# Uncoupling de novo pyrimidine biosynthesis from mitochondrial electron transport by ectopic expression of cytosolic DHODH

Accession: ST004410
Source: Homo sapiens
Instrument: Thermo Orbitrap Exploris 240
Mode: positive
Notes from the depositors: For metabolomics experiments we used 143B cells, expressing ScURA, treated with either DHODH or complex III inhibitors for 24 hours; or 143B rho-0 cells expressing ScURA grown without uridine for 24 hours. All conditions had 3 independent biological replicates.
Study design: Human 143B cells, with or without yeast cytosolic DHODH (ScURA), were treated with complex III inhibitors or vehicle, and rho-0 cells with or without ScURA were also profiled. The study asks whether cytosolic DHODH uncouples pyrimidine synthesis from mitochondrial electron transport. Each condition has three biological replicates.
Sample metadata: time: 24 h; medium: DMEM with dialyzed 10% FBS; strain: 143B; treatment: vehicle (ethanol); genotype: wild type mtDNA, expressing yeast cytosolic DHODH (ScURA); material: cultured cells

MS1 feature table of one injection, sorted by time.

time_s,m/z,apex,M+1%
427,382.140,7.5e4,-
428,64.528,1.0e6,-
428,436.084,4.6e5,-
428,226.180,3.1e5,-
428,251.017,3.0e5,-
428,366.133,2.8e5,-
428,214.099,2.7e5,-
428,247.140,2.4e5,-
428,161.092,1.6e5,-
428,250.086,1.3e5,-
428,128.071,1.3e5,-
428,267.144,1.2e5,-
428,279.159,1.1e5,-
428,255.232,1.0e5,-
428,209.154,9.6e4,-
428,360.224,8.8e4,-
428,83.060,8.1e4,-
428,230.045,7.7e4,-
428,246.133,7.5e4,-
428,400.051,7.0e4,-
428,503.208,6.7e4,-
429,195.123,9.4e5,-
429,414.102,8.5e5,12
429,258.126,6.3e5,-
429,332.147,3.5e5,-
429,84.044,3.4e5,-
429,213.095,2.7e5,-
429,214.012,2.4e5,-
429,198.953,1.9e5,-
429,295.043,1.8e5,-
429,458.236,1.8e5,-
429,281.030,1.5e5,-
429,231.098,1.4e5,-
429,421.132,1.4e5,-
429,213.092,1.3e5,-
429,224.113,1.1e5,-
429,239.200,1.0e5,-
429,284.135,9.9e4,-
429,462.182,9.7e4,-
429,214.102,8.9e4,-
429,162.076,7.3e4,-
430,258.095,6.1e5,-
430,317.182,1.9e5,-
430,252.144,1.9e5,-
430,215.094,1.8e5,-
430,198.043,1.6e5,-
430,120.047,1.4e5,-
430,317.025,1.4e5,-
430,120.084,1.3e5,-
430,251.200,1.2e5,-
430,172.985,1.1e5,-
430,98.060,8.8e4,-
431,258.097,1.1e6,-
431,120.068,8.5e5,-
431,574.128,3.8e5,-
431,120.062,3.6e5,-
431,195.088,2.5e5,-
431,148.004,1.8e5,-
431,576.124,1.7e5,-
431,396.332,1.6e5,-
431,169.986,1.6e5,-
431,306.264,1.1e5,-
431,174.087,8.2e4,-
432,125.000,7.7e5,-
432,258.092,6.8e5,-
432,261.117,4.2e5,-
432,430.230,3.3e5,-
432,124.999,2.7e5,-
432,405.144,2.6e5,-
432,120.071,2.5e5,-
432,120.060,2.2e5,-
432,240.143,1.7e5,-
432,206.991,1.3e5,-
432,385.154,1.2e5,-
432,193.134,1.1e5,-
432,185.077,8.7e4,-
433,258.124,8.5e5,-
433,208.061,3.8e5,-
433,225.196,2.2e5,-
433,86.096,1.9e5,-
433,552.146,1.8e5,-
433,284.107,1.4e5,-
433,197.117,1.1e5,-
433,488.178,1.0e5,-
433,237.185,9.9e4,-
434,126.022,4.9e5,-
434,172.116,3.9e5,-
434,427.089,3.4e5,-
434,405.107,3.1e5,-
434,662.210,2.4e5,-
434,362.084,2.2e5,-
434,71.073,1.9e5,-
434,530.122,1.9e5,-
434,616.195,1.4e5,-
434,380.301,1.3e5,-
434,210.134,1.3e5,-
434,257.889,1.2e5,-
434,219.134,1.1e5,-
434,372.223,8.2e4,-
435,64.527,4.8e5,-
435,446.159,3.8e5,-
435,280.081,3.0e5,-
435,327.008,2.8e5,-
435,269.094,2.5e5,-
435,268.139,2.0e5,-
435,98.985,1.9e5,-
435,638.176,1.8e5,-
435,64.778,1.7e5,-
435,364.703,1.7e5,-
435,507.154,1.5e5,-
435,86.097,1.3e5,-
435,170.096,1.2e5,-
435,64.778,1.2e5,-
435,172.153,1.2e5,-
435,166.063,1.1e5,-
435,258.329,1.0e5,-
436,195.123,9.0e5,-
436,221.019,7.0e5,-
436,526.198,4.3e5,55
436,120.069,3.9e5,-
436,456.056,3.6e5,-
436,226.925,3.1e5,-
436,748.283,2.0e5,-
436,514.187,2.0e5,-
436,553.169,1.7e5,-
436,684.191,1.7e5,-
436,98.984,1.6e5,-
436,537.697,1.5e5,-
436,89.107,9.5e4,-
437,258.093,6.4e5,-
437,194.117,4.3e5,-
437,397.646,2.5e5,-
437,405.635,2.5e5,-
437,60.081,1.7e5,-
437,663.235,1.6e5,-
437,433.088,1.5e5,-
437,371.316,1.5e5,-
437,281.089,1.1e5,-
438,258.169,2.6e5,-
438,70.023,1.6e5,-
438,378.285,1.2e5,-
438,70.023,8.9e4,-
438,156.991,7.1e4,-
439,170.058,6.5e5,-
439,277.084,4.4e5,-
439,375.199,3.9e5,-
439,238.564,2.5e5,-
439,468.141,1.9e5,-
439,410.041,8.2e4,-
439,389.180,2.7e5,-
439,384.150,1.4e5,-
439,204.056,1.4e5,-
439,283.175,1.3e5,-
439,291.119,1.1e5,-
439,281.090,8.5e4,-
439,115.123,8.0e4,-
439,179.064,7.4e4,-
439,336.181,6.9e4,-
440,195.123,8.7e5,14
440,198.953,1.8e5,-
440,622.638,1.3e5,-
440,220.935,9.0e4,-
441,133.074,6.6e5,-
441,252.078,2.7e5,-
441,148.043,2.3e5,-
441,192.040,1.5e5,-
441,317.193,1.1e5,-
441,282.155,1.0e5,-
441,131.081,9.2e4,-
441,98.060,8.6e4,-
441,176.971,8.0e4,-
441,99.055,7.8e4,-
441,386.215,7.6e4,-
441,432.171,6.9e4,-
442,194.102,9.7e5,-
442,230.096,8.3e5,-
442,335.095,7.4e5,20
442,365.105,5.0e5,-
442,391.102,4.1e5,-
442,343.165,2.2e5,-
442,306.062,1.7e5,-
442,460.240,1.5e5,-
442,193.611,1.3e5,-
442,390.105,1.2e5,-
442,190.082,1.1e5,-
442,281.030,1.1e5,-
442,91.052,1.1e5,-
442,251.070,9.1e4,-
442,140.986,8.2e4,-
442,221.063,7.2e4,-
442,373.172,6.9e4,-
443,235.080,6.7e5,-
443,284.080,5.8e5,-
443,132.080,4.8e5,16
443,231.098,2.4e5,-
443,180.087,1.7e5,-
443,217.107,1.1e5,-
443,132.082,9.7e4,-
443,122.081,8.0e4,-
443,237.185,7.7e4,-
443,370.052,7.7e4,-
443,576.194,7.5e4,-
443,347.193,7.0e4,-
444,686.099,1.1e6,23
444,169.058,7.2e5,-
444,132.079,3.7e5,-
444,132.066,3.2e5,-
444,383.116,2.7e5,-
444,212.064,1.8e5,-
444,191.111,1.6e5,-
444,212.102,1.5e5,-
444,675.107,1.2e5,88
444,297.242,1.2e5,-
444,227.103,9.6e4,-
444,245.113,9.1e4,-
444,263.074,8.9e4,-
444,209.154,8.9e4,-
444,356.192,8.1e4,-
444,198.124,7.4e4,-
444,183.102,6.9e4,-
444,219.027,6.7e4,-
445,176.092,5.8e5,-
445,306.181,3.6e5,14
445,261.121,3.1e5,-
445,328.187,2.6e5,-
445,166.086,1.2e5,-
445,267.196,1.0e5,-
445,252.049,9.0e4,-
445,366.109,7.2e4,-
446,436.150,2.2e5,-
446,212.101,1.9e5,-
446,311.124,1.9e5,-
446,106.086,1.7e5,-
446,708.080,1.3e5,-
446,136.062,9.6e4,-
446,189.123,7.5e4,-
446,289.049,7.3e4,-
447,251.124,7.9e5,-
447,83.060,3.7e5,-
447,253.129,1.2e5,-
447,146.081,1.2e5,-
447,228.196,9.9e4,-
447,284.135,9.9e4,-
447,429.108,9.3e4,-
447,195.106,8.9e4,-
447,212.053,8.7e4,-
447,209.173,6.3e4,-
448,235.634,4.8e5,21
448,340.154,3.0e5,-
448,541.161,2.9e5,21
448,298.097,1.9e5,-
448,213.095,1.7e5,-
448,110.027,1.1e5,-
448,284.197,1.0e5,-
449,152.032,3.9e5,-
449,352.055,2.5e5,-
449,241.216,1.6e5,-
449,587.176,1.5e5,-
449,225.168,9.3e4,-
449,279.159,8.2e4,-
450,114.091,6.5e5,-
450,331.076,4.4e5,-
450,637.157,3.7e5,-
450,185.032,3.6e5,-
450,191.040,2.8e5,-
450,498.124,2.1e5,-
450,377.203,1.5e5,-
450,659.139,1.5e5,-
450,275.135,1.4e5,-
450,240.152,9.4e4,-
450,331.071,6.8e4,-
451,151.048,4.1e5,-
451,346.047,3.9e5,-
451,183.160,1.6e5,-
452,315.127,2.8e5,-
452,470.261,1.5e5,-
452,90.091,1.4e5,-
452,87.044,1.0e5,-
452,126.136,7.1e4,-
452,171.149,8.2e5,-
452,152.032,3.3e5,-
452,95.060,1.0e5,-
452,267.144,8.2e4,-
453,349.073,2.3e5,-
453,344.193,1.7e5,-
453,371.047,1.4e5,-
454,147.050,4.5e5,-
454,147.093,3.3e5,-
454,147.095,3.2e5,-
454,146.982,2.4e5,-
454,115.095,1.6e5,-
454,246.181,1.2e5,-
454,251.185,1.1e5,-
454,832.168,1.1e5,-
455,585.284,2.9e5,-
455,75.032,1.5e5,-
455,520.182,1.4e5,-
456,495.134,6.3e5,-
456,84.043,3.0e5,-
456,477.162,2.7e5,-
456,497.130,1.9e5,-
456,85.028,1.7e5,-
456,210.133,1.7e5,-
456,134.106,1.6e5,-
456,246.018,1.6e5,-
456,100.039,1.3e5,-
457,171.076,8.6e5,-
457,226.925,4.1e5,-
457,244.023,3.7e5,-
457,510.080,2.2e5,-
457,133.099,1.9e5,-
457,74.024,8.7e4,-
458,343.190,9.6e5,-
458,349.065,8.3e5,-
458,73.791,6.2e5,-
458,351.061,2.2e5,-
458,166.107,1.8e5,-
458,278.171,1.6e5,-
458,73.902,1.5e5,-
459,130.046,1.0e6,-
459,542.069,4.2e5,-
459,359.168,2.7e5,-
459,308.078,2.6e5,-
459,80.049,2.4e5,-
459,89.060,1.3e5,-
459,96.081,1.3e5,-
459,85.052,1.0e5,-
460,147.070,1.1e6,-
460,333.064,4.3e5,-
460,225.054,3.2e5,-
460,130.044,3.0e5,-
460,283.175,1.6e5,-
461,147.085,8.1e5,-
461,147.068,6.6e5,-
461,102.074,3.9e5,-
461,115.075,3.7e5,-
461,130.057,2.0e5,-
461,311.098,1.8e5,-
461,130.086,1.6e5,-
461,130.029,1.6e5,-
462,150.084,3.0e5,-
462,350.290,2.3e5,-
462,298.957,1.6e5,-
463,68.353,1.6e5,-
464,130.056,1.9e5,-
464,77.022,1.4e5,-
465,195.123,9.8e5,-
465,308.100,6.9e5,-
465,244.166,3.5e5,-
465,454.160,3.2e5,-
465,277.199,1.8e5,-
465,291.064,1.7e5,-
465,282.155,1.4e5,-
465,233.059,4.6e5,-
465,146.980,3.1e5,-
465,289.049,2.8e5,-
465,386.069,1.7e5,-
465,312.165,1.7e5,-
465,298.097,1.6e5,-
465,366.006,1.6e5,-
465,378.285,1.1e5,-
465,311.085,9.4e4,-
465,304.162,9.2e4,-
466,77.023,4.8e5,-
466,68.353,2.4e5,-
466,90.091,1.9e5,-
466,177.033,1.8e5,-
466,245.059,1.6e5,-
466,183.160,1.5e5,-
466,290.081,1.4e5,-
466,130.086,1.2e5,-
466,380.301,1.1e5,-
467,179.048,1.0e6,-
467,144.982,7.9e5,-
467,76.021,5.5e5,-
467,364.011,3.6e5,-
467,233.077,2.2e5,-
467,112.087,1.3e5,-
467,521.174,9.1e4,-
468,272.172,3.2e5,-
468,255.232,7.8e4,-
468,276.155,7.5e4,-
469,306.075,4.4e5,-
469,869.456,3.7e5,-
469,148.055,2.6e5,-
469,162.022,1.5e5,-
469,315.158,1.3e5,-
469,272.258,1.3e5,-
469,630.186,9.5e4,-
470,103.123,3.8e5,-
470,798.241,3.6e5,-
470,86.096,2.8e5,-
470,659.139,2.1e5,-
470,311.099,1.7e5,-
470,131.070,1.6e5,-
470,671.095,1.4e5,-
470,400.244,1.4e5,-
470,371.316,1.3e5,-
471,133.061,4.5e5,-
471,511.064,2.2e5,-
